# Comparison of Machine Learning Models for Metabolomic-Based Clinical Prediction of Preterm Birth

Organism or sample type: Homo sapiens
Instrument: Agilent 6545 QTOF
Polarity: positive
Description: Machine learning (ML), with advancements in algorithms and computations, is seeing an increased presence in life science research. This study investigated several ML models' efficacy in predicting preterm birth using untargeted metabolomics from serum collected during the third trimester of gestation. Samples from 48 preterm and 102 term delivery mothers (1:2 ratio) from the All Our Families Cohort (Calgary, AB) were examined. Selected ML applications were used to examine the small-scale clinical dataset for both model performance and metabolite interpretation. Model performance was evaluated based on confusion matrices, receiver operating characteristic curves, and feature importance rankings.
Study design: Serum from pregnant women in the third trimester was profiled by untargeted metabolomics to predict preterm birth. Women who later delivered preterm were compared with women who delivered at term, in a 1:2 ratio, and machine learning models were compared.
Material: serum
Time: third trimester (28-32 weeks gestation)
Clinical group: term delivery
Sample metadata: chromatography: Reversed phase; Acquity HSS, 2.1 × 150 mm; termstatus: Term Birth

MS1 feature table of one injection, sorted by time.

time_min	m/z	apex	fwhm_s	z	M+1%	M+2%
4.12	177.050	6.5e2	4	-	-	-
4.12	286.106	6.4e2	4	-	-	-
4.13	127.056	2.1e3	3	-	-	-
4.13	255.084	1.5e3	4	-	-	-
4.13	289.125	1.2e3	3	-	-	-
4.13	161.560	1.1e3	3	-	-	-
4.13	116.106	9.8e2	3	-	-	-
4.13	126.059	6.5e2	3	-	-	-
4.13	281.094	5.6e2	5	-	-	-
4.13	116.550	5.4e2	3	-	-	-
4.13	243.138	9.2e2	3	-	-	-
4.13	121.101	7.9e2	4	-	-	-
4.14	472.241	6.7e2	7	-	-	-
4.14	211.143	6.2e2	4	-	-	-
4.14	193.084	3.7e3	5	1	11	-
4.14	186.069	2.4e3	3	1	18	35
4.14	202.084	2.2e3	3	-	-	-
4.14	398.204	6.7e2	13	-	-	-
4.14	209.128	6.2e2	3	-	-	-
4.15	141.091	1.1e3	4	-	-	-
4.15	371.227	5.9e2	3	-	-	-
4.15	126.091	5.5e2	4	-	-	-
4.16	163.073	2.1e3	3	-	-	-
4.16	241.104	3.1e3	7	1	13	-
4.16	99.080	9.4e2	5	-	-	-
4.16	138.044	6.9e2	3	-	-	-
4.17	245.186	4.3e3	3	1	11	-
4.17	189.050	3.3e3	3	-	-	-
4.17	221.129	2.0e3	3	1	17	-
4.17	201.110	1.2e3	4	-	-	-
4.17	263.138	9.0e2	4	-	-	-
4.17	202.597	5.9e2	4	-	-	-
4.17	127.075	2.1e3	4	-	-	-
4.17	112.533	1.3e3	4	-	-	-
4.17	152.036	7.0e2	3	-	-	-
4.17	446.225	6.0e2	6	-	-	-
4.17	240.031	5.5e2	3	-	-	-
4.18	257.099	2.6e3	2	-	-	-
4.18	753.449	1.6e3	2	1	40	-
4.18	183.033	1.5e3	4	-	-	-
4.18	253.153	1.3e3	4	-	-	-
4.18	839.449	8.1e2	18	-	-	-
4.18	103.528	6.5e2	4	-	-	-
4.18	173.081	6.5e2	4	-	-	-
4.18	207.108	2.2e3	3	-	-	-
4.18	235.055	6.7e2	3	-	-	-
4.19	626.351	3.3e3	12	1	27	-
4.19	165.052	2.7e3	3	-	-	-
4.19	202.047	2.4e3	3	-	-	-
4.19	125.059	1.2e3	5	-	-	-
4.19	200.164	1.0e3	3	-	-	-
4.19	509.272	9.1e2	18	-	-	-
4.19	155.013	7.1e2	3	-	-	-
4.19	160.133	3.7e3	3	1	9	-
4.19	811.455	3.1e3	10	1	39	9
4.19	670.377	2.4e3	14	-	-	-
4.19	224.029	2.2e3	3	-	-	-
4.19	766.417	6.1e2	16	-	-	-
4.19	218.012	5.5e2	4	-	-	-
4.20	539.269	4.0e3	3	2	54	-
4.20	345.179	1.3e3	4	-	-	-
4.20	114.128	1.2e3	3	-	-	-
4.20	191.029	1.2e3	4	-	-	-
4.20	187.034	8.4e2	3	-	-	-
4.20	778.445	7.1e2	13	-	-	-
4.20	550.260	5.7e2	3	-	-	-
4.21	291.167	1.6e3	6	-	-	-
4.21	135.080	7.6e2	4	-	-	-
4.21	275.138	7.1e2	3	-	-	-
4.21	372.497	5.5e2	2	-	-	-
4.21	377.147	5.6e2	3	-	-	-
4.22	116.550	8.8e2	6	-	-	-
4.22	210.170	5.5e2	6	-	-	-
4.22	407.188	1.0e3	4	-	-	-
4.22	117.091	8.4e2	5	-	-	-
4.22	213.012	5.7e2	3	-	-	-
4.23	364.222	1.0e3	14	-	-	-
4.23	231.099	7.3e2	6	-	-	-
4.23	714.402	5.9e2	20	-	-	-
4.23	148.562	1.4e3	3	-	-	-
4.23	294.085	1.1e3	6	-	-	-
4.23	301.095	9.9e2	3	-	-	-
4.23	242.084	5.9e2	9	-	-	-
4.24	123.080	3.7e3	4	1	11	-
4.24	345.082	7.2e2	6	-	-	-
4.24	453.244	6.2e2	3	-	-	-
4.24	402.862	1.5e3	3	3	54	-
4.24	285.130	1.2e3	7	-	-	-
4.24	622.763	1.1e3	3	2	62	-
4.24	353.490	1.1e3	3	-	-	-
4.24	610.320	9.6e2	5	-	-	-
4.24	625.771	9.2e2	3	2	56	-
4.24	513.303	6.2e2	4	-	-	-
4.25	614.781	3.1e3	3	2	55	-
4.25	415.512	3.0e3	3	3	61	-
4.25	217.098	1.6e3	3	-	-	-
4.25	311.886	1.2e3	3	2	23	-
4.25	129.090	1.2e3	4	-	-	-
4.25	136.562	8.1e2	5	-	-	-
4.25	312.137	7.9e2	3	-	-	-
4.25	671.379	7.9e2	16	-	-	-
4.25	950.517	7.2e2	13	-	-	-
4.25	420.835	5.6e2	4	3	95	-
4.25	659.361	5.5e2	6	-	-	-
4.26	229.104	2.1e3	13	-	-	-
4.26	653.369	2.0e3	17	-	-	-
4.26	361.152	1.6e3	5	1	15	-
4.26	166.086	5.8e2	5	-	-	-
4.26	635.351	2.0e3	6	1	33	-
4.26	278.099	1.8e3	6	-	-	-
4.26	521.749	9.7e2	4	2	54	-
4.26	287.144	8.8e2	6	-	-	-
4.26	353.824	6.0e2	4	-	-	-
4.27	253.141	2.5e3	4	1	13	-
4.27	705.392	1.8e3	14	1	39	-
4.27	463.530	1.5e3	3	3	70	-
4.27	477.229	5.9e2	4	-	-	-
4.27	686.807	1.4e3	3	2	57	-
4.27	434.519	1.0e3	3	3	45	-
4.27	347.899	8.5e2	3	-	-	-
4.27	668.362	7.3e2	15	1	46	-
4.27	727.436	6.7e2	13	-	-	-
4.27	233.126	5.9e2	3	-	-	-
4.27	175.072	5.6e2	7	-	-	-
4.28	203.139	2.3e3	3	-	-	-
4.28	303.156	1.3e3	3	-	-	-
4.28	765.416	1.3e3	17	-	-	-
4.28	450.880	1.0e3	3	3	85	-
4.28	643.291	7.4e2	3	2	65	-
4.28	372.220	6.5e2	9	2	67	-
4.28	348.150	6.1e2	4	-	-	-
4.28	179.155	9.3e2	3	-	-	-
4.28	723.402	8.0e2	14	1	53	-
4.28	162.127	6.5e2	4	-	-	-
4.28	421.870	6.2e2	2	-	-	-
4.28	555.313	5.9e2	24	-	-	-
4.29	177.052	1.2e3	4	-	-	-
4.29	109.064	7.8e2	6	-	-	-
4.29	186.149	3.3e3	3	1	10	-
4.29	245.135	2.6e3	4	-	-	-
4.29	314.217	1.8e3	3	1	19	-
4.29	208.095	1.5e3	3	-	-	-
4.29	205.083	1.2e3	4	-	-	-
4.29	231.059	9.1e2	6	-	-	-
4.29	297.190	8.5e2	3	-	-	-
4.30	175.034	2.8e3	7	-	-	-
4.30	273.130	1.1e3	3	-	-	-
4.30	238.180	3.7e3	4	1	16	-
4.30	169.086	3.2e3	6	-	-	-
4.30	737.419	2.4e3	18	1	35	-
4.30	227.089	1.9e3	4	-	-	-
4.30	194.115	1.5e3	4	-	-	-
4.30	552.314	1.3e3	6	-	-	-
4.30	243.120	1.2e3	4	-	-	-
4.31	135.080	1.4e3	4	-	-	-
4.31	305.096	5.8e2	9	-	-	-
4.32	109.101	1.0e3	5	-	-	-
4.32	451.229	5.8e2	3	-	-	-
4.32	574.357	5.6e2	5	-	-	-
4.32	195.099	3.7e3	5	-	-	-
4.32	363.198	3.3e3	4	1	15	-
4.32	432.279	2.1e3	3	-	-	-
4.32	224.127	1.1e3	6	-	-	-
4.32	254.174	5.9e2	4	-	-	-
4.32	127.041	5.4e2	3	-	-	-
4.33	712.387	6.0e2	11	-	-	-
4.33	125.071	9.2e2	4	-	-	-
4.34	456.248	1.5e3	4	1	29	-
4.34	211.133	7.0e2	4	-	-	-
4.34	198.047	5.9e2	4	-	-	-
4.34	196.050	2.3e3	4	-	-	-
4.34	214.105	2.3e3	3	-	-	-
4.34	176.065	1.7e3	3	-	-	-
4.34	165.102	1.2e3	4	-	-	-
4.34	763.294	7.0e2	3	2	83	-
4.35	376.656	3.1e3	3	2	36	-
4.35	922.523	2.5e3	6	1	45	-
4.35	283.114	1.3e3	5	-	-	-
4.35	386.204	1.1e3	4	-	-	-
4.35	507.195	1.1e3	4	3	80	-
4.35	876.486	1.0e3	15	1	50	-
4.35	782.448	8.1e2	17	-	-	-
4.35	779.431	6.8e2	14	-	-	-
4.35	380.649	6.8e2	4	-	-	-
4.35	506.860	5.8e2	3	-	-	-
4.35	766.302	5.4e2	3	2	83	-
4.35	376.907	2.2e3	3	-	-	-
4.35	752.303	1.9e3	3	2	68	-
4.35	755.311	1.3e3	3	2	79	-
4.35	263.149	8.4e2	3	-	-	-
4.35	496.550	6.8e2	3	3	92	-
4.35	834.470	5.6e2	15	1	46	-
4.36	400.220	1.2e3	15	-	-	-
4.37	781.444	2.1e3	14	-	-	-
4.37	247.141	1.3e3	3	-	-	-
4.37	816.460	1.1e3	12	1	48	-
4.37	583.310	7.0e2	9	-	-	-
4.37	427.754	6.3e2	11	-	-	-
4.38	139.075	2.2e3	7	-	-	-
4.38	862.495	1.9e3	12	1	26	-
4.38	114.091	1.4e3	4	-	-	-
4.38	303.141	2.4e3	7	1	13	-
4.38	207.063	2.1e3	20	-	-	-
4.38	217.098	1.4e3	3	-	-	-
4.38	419.756	1.0e3	12	2	66	-
4.39	248.126	2.0e3	3	-	-	-
4.39	620.340	7.5e2	17	-	-	-
4.39	205.096	5.7e2	4	-	-	-
4.39	161.057	7.3e2	3	-	-	-
4.39	188.070	6.4e2	4	-	-	-
4.39	246.023	5.5e2	3	-	-	-
4.40	173.107	1.8e3	3	1	22	-
4.40	721.389	7.2e2	7	1	43	-
4.40	451.214	7.0e2	4	-	-	-
4.40	501.294	2.1e3	9	1	13	-
4.40	227.089	1.8e3	4	-	-	-
4.40	123.091	5.3e2	4	-	-	-
4.41	235.070	1.9e3	3	-	-	-
4.41	497.272	1.6e3	24	1	28	-
4.41	765.438	5.8e2	13	-	-	-
4.41	237.068	5.3e2	4	-	-	-
4.42	477.306	3.7e3	10	1	25	-
4.42	303.167	9.4e2	13	-	-	-
4.42	377.177	8.5e2	4	-	-	-
4.42	739.329	2.0e3	4	2	77	-
4.42	230.084	6.4e2	4	-	-	-
4.43	183.101	3.3e3	4	-	-	-
4.43	252.066	1.2e3	3	-	-	-
4.43	521.255	6.6e2	5	-	-	-
4.43	111.117	4.5e3	3	1	8	-
4.43	989.565	2.7e3	13	-	-	-
4.43	609.790	1.3e3	3	2	64	-
4.43	231.090	9.1e2	3	-	-	-
4.43	169.120	8.9e2	3	-	-	-
4.43	505.871	7.5e2	3	3	70	-
4.43	497.773	7.1e2	11	-	-	-
4.43	269.185	7.0e2	5	-	-	-
4.43	361.182	7.0e2	3	1	38	-
4.43	263.125	6.9e2	3	-	-	-
4.43	506.779	6.5e2	8	-	-	-
4.43	380.253	5.4e2	4	-	-	-
4.44	225.073	2.8e3	6	1	12	-
4.44	663.382	1.1e3	7	-	-	-
4.44	69.070	7.9e2	3	-	-	-
4.44	849.489	7.1e2	23	-	-	-
4.44	666.381	6.4e2	18	-	-	-
4.44	892.512	1.3e3	15	-	-	-
4.44	746.419	1.3e3	9	1	50	-
4.45	269.099	1.5e3	4	-	-	-
4.45	990.568	1.3e3	13	1	31	-
4.45	516.759	9.2e2	3	2	70	-
4.45	486.281	9.1e2	12	-	-	-
4.45	193.084	3.5e3	5	1	10	-
4.45	506.277	1.1e3	12	-	-	-
4.45	749.381	6.0e2	4	-	-	-
4.46	258.131	1.7e3	6	-	-	-
4.46	309.130	6.4e2	7	-	-	-
4.47	476.304	1.6e3	3	-	-	-
4.47	209.114	1.1e3	6	-	-	-
4.47	483.282	8.0e2	2	-	-	-
4.47	149.552	7.6e2	4	-	-	-
4.48	285.130	1.5e3	5	-	-	-
4.48	257.099	1.4e3	3	-	-	-
4.48	475.290	1.2e3	13	2	51	-
4.48	263.086	5.8e2	5	-	-	-
4.48	433.279	5.5e2	6	-	-	-
4.48	874.503	3.2e3	14	1	49	-
4.48	212.118	1.5e3	3	-	-	-
4.48	251.088	1.2e3	6	-	-	-
4.48	561.811	1.0e3	12	-	-	-
4.48	567.317	7.6e2	3	-	-	-
4.48	222.110	6.3e2	5	-	-	-
4.49	126.091	8.3e2	4	-	-	-
4.49	254.174	6.0e2	4	-	-	-
4.49	179.068	2.7e3	5	-	-	-
4.49	155.107	1.1e3	4	-	-	-
4.49	286.200	6.5e2	4	-	-	-
4.50	407.224	1.7e3	4	-	-	-
4.50	341.216	1.2e3	3	-	-	-
4.50	185.128	9.8e2	3	-	-	-
4.50	553.308	1.0e3	13	-	-	-
4.50	101.060	6.3e2	8	-	-	-
4.50	494.274	5.8e2	11	-	-	-
4.51	175.074	2.1e3	4	-	-	-
4.51	848.487	1.5e3	22	-	-	-
4.51	344.194	1.1e3	4	-	-	-
4.51	254.137	7.1e2	2	-	-	-
4.51	483.287	6.1e2	4	2	64	-
4.51	201.110	5.8e2	5	-	-	-
4.51	258.242	6.7e2	3	-	-	-
4.52	156.081	3.1e3	4	-	-	-
4.52	608.340	1.9e3	17	1	35	-
4.52	731.408	6.9e2	13	-	-	-
4.52	927.528	6.2e2	14	-	-	-
4.53	511.287	1.0e3	18	-	-	-
4.53	617.847	6.1e2	9	-	-	-
4.53	987.563	5.5e2	39	-	-	-
4.53	694.378	5.3e2	11	-	-	-
4.53	552.806	1.5e3	11	1	32	-
4.53	567.328	1.2e3	10	-	-	-
4.53	530.824	1.0e3	11	-	-	-
4.53	186.112	6.3e2	3	-	-	-
4.53	562.313	6.2e2	14	-	-	-
4.53	559.813	6.0e2	13	-	-	-
4.53	616.342	5.8e2	23	-	-	-
4.54	227.089	1.3e3	6	-	-	-
4.54	191.029	1.1e3	3	-	-	-
4.54	560.806	6.1e2	15	2	60	-
4.54	198.118	5.6e2	3	-	-	-
4.55	192.100	2.4e3	3	1	11	-
4.55	283.164	8.2e2	6	-	-	-
4.55	541.815	8.1e2	11	2	73	-
4.55	166.086	2.0e3	4	-	-	-
4.55	959.555	9.6e2	24	-	-	-
4.55	230.108	7.3e2	4	-	-	-
4.55	565.282	6.7e2	4	-	-	-
4.55	289.159	5.8e2	4	-	-	-
4.56	985.570	1.9e3	15	1	55	-
4.56	170.118	6.8e2	5	-	-	-
4.56	230.139	9.1e2	5	-	-	-
4.56	153.091	9.0e2	10	-	-	-
4.56	857.486	7.5e2	11	1	69	-
4.57	386.204	3.4e3	4	1	18	-
4.57	248.125	3.1e3	3	1	17	-
4.57	210.110	2.0e3	3	-	-	-
4.57	249.110	8.4e2	4	-	-	-
4.57	152.070	6.5e2	4	-	-	-
4.58	588.374	3.5e3	4	1	28	-
4.58	253.141	2.7e3	6	1	16	-
4.58	111.080	1.3e3	6	-	-	-
4.58	294.691	1.1e3	4	2	43	-
4.58	617.345	1.1e3	9	1	32	-
4.58	608.842	8.0e2	12	-	-	-
4.58	313.664	7.9e2	5	2	43	-
4.58	531.326	7.1e2	12	-	-	-
4.58	224.127	1.3e3	3	-	-	-
4.58	129.091	8.5e2	6	-	-	-
4.58	125.095	7.2e2	6	-	-	-
4.59	566.330	3.7e3	10	-	-	-
4.59	664.377	9.5e2	17	-	-	-
4.59	123.081	2.6e3	5	1	11	-
4.59	358.209	1.8e3	4	1	26	-
4.59	196.096	1.2e3	4	-	-	-
4.59	960.555	5.3e2	27	-	-	-
4.60	217.143	9.9e2	3	-	-	-
4.60	121.101	6.0e2	5	-	-	-
4.60	520.331	9.0e2	4	-	-	-
4.60	212.071	8.8e2	3	-	-	-
4.60	389.204	6.0e2	5	-	-	-
4.61	199.131	2.4e3	4	-	-	-
4.61	237.160	1.8e3	3	-	-	-
4.61	586.358	8.9e2	14	1	43	-
4.61	119.085	5.7e2	6	-	-	-
4.61	402.235	1.6e3	5	1	20	-
4.61	481.276	8.9e2	4	1	39	-
4.61	220.133	6.0e2	3	-	-	-
4.62	347.166	1.4e3	7	-	-	-
4.62	245.087	1.3e3	4	-	-	-
4.62	83.530	5.3e2	4	-	-	-
4.63	58.065	3.6e3	4	-	-	-
4.63	209.078	2.4e3	7	-	-	-
4.63	193.075	2.3e3	4	1	12	-
4.63	118.051	1.0e3	5	-	-	-
4.63	255.042	5.8e2	4	-	-	-
4.63	251.146	1.9e3	3	2	28	-
4.63	138.062	1.8e3	5	-	-	-
4.63	337.211	1.4e3	4	-	-	-
4.63	182.078	8.3e2	3	-	-	-
4.63	586.859	6.1e2	11	-	-	-
4.64	104.044	2.9e3	5	-	-	-
4.64	143.060	1.1e3	4	-	-	-
4.64	393.198	8.3e2	2	-	-	-
4.64	393.181	7.4e2	2	-	-	-
4.64	261.070	5.7e2	3	-	-	-
4.64	265.104	2.0e3	6	-	-	-
4.64	451.250	8.3e2	4	-	-	-
4.64	114.091	7.5e2	4	-	-	-
4.65	97.065	1.6e3	10	-	-	-
4.65	241.140	9.1e2	4	-	-	-
4.65	641.892	8.2e2	9	-	-	-
4.65	135.081	7.9e2	7	-	-	-
4.65	252.159	6.2e2	4	-	-	-
4.65	137.096	1.2e3	8	-	-	-
4.66	929.545	4.4e3	12	1	42	-
4.66	139.075	1.9e3	4	-	-	-
4.66	469.277	9.6e2	6	1	31	-
4.66	127.041	5.6e2	4	-	-	-
4.66	192.102	3.0e3	3	1	13	-
4.66	234.123	1.3e3	3	-	-	-
4.66	263.125	9.7e2	5	-	-	-
4.66	349.209	7.2e2	4	-	-	-
4.66	196.101	7.1e2	4	-	-	-
4.67	673.381	7.1e2	15	-	-	-
4.67	385.243	1.1e3	3	-	-	-
4.67	663.874	1.0e3	14	1	50	-
4.67	609.307	6.2e2	3	-	-	-
4.67	642.393	6.0e2	9	-	-	-
4.68	183.063	1.6e3	4	-	-	-
4.68	307.099	1.6e3	3	-	-	-
4.68	205.044	6.4e2	4	-	-	-
